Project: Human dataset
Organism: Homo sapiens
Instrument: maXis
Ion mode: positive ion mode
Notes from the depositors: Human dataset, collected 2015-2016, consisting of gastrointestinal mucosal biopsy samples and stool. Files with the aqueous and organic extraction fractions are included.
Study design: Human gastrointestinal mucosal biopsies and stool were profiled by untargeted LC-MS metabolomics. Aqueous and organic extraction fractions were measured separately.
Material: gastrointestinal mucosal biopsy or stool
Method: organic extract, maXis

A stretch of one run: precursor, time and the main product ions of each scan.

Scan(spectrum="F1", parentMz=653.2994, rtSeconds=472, moz=[145.102,184.073,337.024,393.086,523.167,579.227,580.227,597.245,635.291,653.300], height=[34,66,39,37,40,100,32,31,51,35])

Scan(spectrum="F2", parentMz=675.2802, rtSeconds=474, moz=[184.073,184.122,191.073,302.233,305.084,358.858,376.069,469.186,489.364,675.280], height=[100,8,9,7,7,8,8,7,7,49])

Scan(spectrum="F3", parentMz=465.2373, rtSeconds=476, moz=[137.097,173.010,193.977,264.973,306.994,321.239,325.030,333.292,353.114,465.237], height=[11,11,10,11,11,11,10,10,10,100])

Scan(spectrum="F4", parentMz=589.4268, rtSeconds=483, moz=[142.944,151.075,155.009,164.918,179.036,301.146,304.266,434.317,531.260,589.424], height=[10,11,16,11,10,17,11,11,11,100])

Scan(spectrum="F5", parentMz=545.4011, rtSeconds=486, moz=[95.087,133.088,154.129,156.866,174.900,252.137,301.184,328.141,519.274,545.401], height=[12,10,10,13,12,11,11,13,11,100])

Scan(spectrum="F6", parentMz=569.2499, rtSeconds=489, moz=[105.069,119.088,156.988,206.164,213.140,247.929,347.091,421.321,432.736,569.249], height=[5,5,5,5,5,5,5,5,5,100])

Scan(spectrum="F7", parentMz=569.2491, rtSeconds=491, moz=[215.069,281.189,309.185,363.209,365.245,366.250,421.309,438.202,494.276,569.253], height=[11,12,25,15,53,39,10,11,13,100])

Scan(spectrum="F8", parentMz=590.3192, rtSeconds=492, moz=[181.084,209.192,333.276,340.160,358.147,379.151,412.025,480.300,538.252,590.318], height=[12,13,19,12,16,12,13,12,11,100])

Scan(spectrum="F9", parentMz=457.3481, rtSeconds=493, moz=[98.104,115.965,129.106,182.881,184.079,225.112,264.982,325.319,360.811,457.350], height=[10,6,6,7,6,7,6,13,7,100])

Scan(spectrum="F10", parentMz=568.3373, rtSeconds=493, moz=[253.119,281.186,309.185,310.184,337.249,365.247,366.250,421.309,494.261,550.332], height=[15,15,28,13,14,100,16,18,14,14])

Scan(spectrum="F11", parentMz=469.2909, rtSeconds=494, moz=[147.080,163.112,164.118,179.106,209.117,293.980,336.170,343.223,344.227,469.291], height=[38,79,15,19,15,14,14,64,16,100])

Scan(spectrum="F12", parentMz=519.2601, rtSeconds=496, moz=[113.024,216.040,251.046,307.107,331.842,348.360,363.169,364.178,419.035,519.260], height=[6,6,9,20,6,9,30,12,6,100])

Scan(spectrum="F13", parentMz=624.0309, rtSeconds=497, moz=[393.970,455.987,477.988,540.006,558.015,622.029,624.033], height=[3,5,7,13,5,100,4])

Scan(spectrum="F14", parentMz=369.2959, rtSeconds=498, moz=[109.128,110.106,116.989,172.851,185.022,201.166,299.198,324.328,327.226,369.297], height=[9,9,9,9,10,16,9,10,12,100])

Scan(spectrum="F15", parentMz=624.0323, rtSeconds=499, moz=[393.969,475.991,477.989,540.006,558.016,622.029,624.032], height=[4,4,6,14,6,100,4])

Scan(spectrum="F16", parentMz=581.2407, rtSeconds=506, moz=[98.984,155.009,239.046,337.017,393.083,397.367,398.370,469.116,525.177,581.240], height=[20,17,18,21,20,69,25,32,100,30])

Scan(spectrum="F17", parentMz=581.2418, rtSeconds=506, moz=[179.105,239.047,337.024,393.089,397.367,398.369,410.358,469.116,525.180,581.242], height=[20,23,26,30,100,26,20,37,65,33])

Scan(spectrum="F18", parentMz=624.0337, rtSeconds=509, moz=[393.968,455.985,475.991,477.989,540.006,558.013,622.029], height=[4,3,4,6,14,5,100])

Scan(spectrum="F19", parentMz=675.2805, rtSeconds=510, moz=[184.074,250.175,253.082,365.209,368.196,409.173,410.178,442.357,531.200,675.280], height=[56,3,3,3,3,6,5,3,3,100])

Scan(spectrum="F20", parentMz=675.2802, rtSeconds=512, moz=[105.079,133.070,184.073,184.136,257.111,357.196,409.171,471.125,504.902,675.281], height=[4,5,31,5,5,5,6,5,7,100])

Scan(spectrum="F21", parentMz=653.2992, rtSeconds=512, moz=[175.014,227.046,229.062,313.119,314.125,351.231,367.169,369.184,597.233,653.296], height=[22,22,26,50,29,24,46,39,100,72])

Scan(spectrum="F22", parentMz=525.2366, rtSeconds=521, moz=[133.063,144.911,155.009,354.302,361.154,376.327,391.169,461.396,485.282,525.235], height=[12,10,16,12,14,9,15,9,14,100])

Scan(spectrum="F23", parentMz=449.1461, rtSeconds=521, moz=[123.081,147.121,163.016,257.054,260.990,310.099,337.022,355.031,393.085,447.288], height=[15,12,19,16,20,10,100,11,27,12])

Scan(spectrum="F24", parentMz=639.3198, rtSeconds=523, moz=[184.072,231.083,279.115,297.126,323.184,353.185,354.188,525.233,583.258,639.317], height=[29,17,13,19,19,95,26,35,41,100])

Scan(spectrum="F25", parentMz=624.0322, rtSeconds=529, moz=[393.969,413.975,475.992,477.989,540.004,558.016,622.029], height=[4,4,3,7,17,5,100])

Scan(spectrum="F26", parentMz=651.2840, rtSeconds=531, moz=[184.073,239.043,389.054,445.117,521.147,577.211,578.214,595.218,633.273,651.286], height=[100,17,48,24,16,50,15,27,35,27])

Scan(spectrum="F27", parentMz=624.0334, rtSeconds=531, moz=[393.969,475.992,477.988,540.005,558.016,622.028,624.035], height=[5,5,6,13,4,100,3])

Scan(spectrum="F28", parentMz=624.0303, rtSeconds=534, moz=[393.970,455.988,475.991,477.988,540.004,558.015,622.029], height=[4,3,4,6,16,5,100])

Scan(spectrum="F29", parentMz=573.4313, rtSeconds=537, moz=[75.904,142.949,243.967,275.184,283.268,289.255,376.003,449.653,535.685,573.433], height=[10,10,9,9,10,10,9,9,11,100])

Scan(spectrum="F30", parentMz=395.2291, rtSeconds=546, moz=[116.976,131.003,158.997,170.999,173.013,174.994,184.990,185.014,189.008,199.029], height=[46,52,72,70,78,100,65,49,85,38])
